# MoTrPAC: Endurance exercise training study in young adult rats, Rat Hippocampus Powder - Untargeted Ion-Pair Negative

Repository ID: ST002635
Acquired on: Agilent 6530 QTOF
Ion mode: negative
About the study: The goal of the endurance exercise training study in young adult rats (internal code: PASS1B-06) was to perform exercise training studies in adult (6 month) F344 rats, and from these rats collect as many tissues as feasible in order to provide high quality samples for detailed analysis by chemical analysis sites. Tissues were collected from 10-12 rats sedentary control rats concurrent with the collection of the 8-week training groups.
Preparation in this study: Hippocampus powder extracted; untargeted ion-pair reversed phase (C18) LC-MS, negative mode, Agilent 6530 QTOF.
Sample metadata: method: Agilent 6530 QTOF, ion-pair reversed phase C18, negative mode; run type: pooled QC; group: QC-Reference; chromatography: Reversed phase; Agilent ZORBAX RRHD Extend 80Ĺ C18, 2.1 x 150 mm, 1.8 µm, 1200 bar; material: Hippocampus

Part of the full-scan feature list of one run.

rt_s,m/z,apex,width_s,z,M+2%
19,59.015,3.5e3,7,-,-
60,627.002,9.7e3,6,-,-
60,724.977,6.1e3,5,-,-
60,545.002,5.7e3,7,-,-
60,848.963,4.3e3,8,-,-
60,817.010,4.0e3,11,-,-
60,560.977,3.6e3,9,-,-
61,772.982,1.2e4,5,-,-
61,854.985,1.1e4,5,-,-
61,690.984,1.1e4,4,-,-
61,608.979,7.8e3,6,-,-
61,873.003,7.7e3,7,-,-
61,870.957,7.1e3,5,-,-
61,888.981,6.1e3,5,-,-
61,788.956,6.0e3,5,-,-
61,1132.941,5.7e3,5,-,-
61,706.955,5.1e3,6,-,-
61,642.976,4.8e3,6,-,-
61,1134.982,4.7e3,7,-,-
62,791.014,5.4e3,12,-,-
62,709.015,5.2e3,12,-,-
62,1190.983,5.1e3,4,1,-
63,582.970,4.5e4,4,-,-
63,634.025,2.5e4,5,1,-
63,682.944,4.8e3,6,-,-
65,649.005,1.5e5,8,1,13
65,567.003,1.2e5,11,-,-
65,895.013,1.1e5,11,1,16
65,977.015,9.3e4,8,-,-
65,387.024,7.4e4,11,1,-
65,485.000,5.8e4,11,1,11
65,305.021,5.2e4,11,1,-
65,1141.019,4.7e4,8,1,-
65,402.998,2.9e4,8,-,-
65,320.995,9.2e3,7,-,-
65,1067.004,8.7e3,8,1,-
65,1190.001,8.6e3,7,2,-
65,1123.977,8.5e3,7,-,-
65,1197.997,8.2e3,7,-,-
65,1100.019,6.7e3,7,-,-
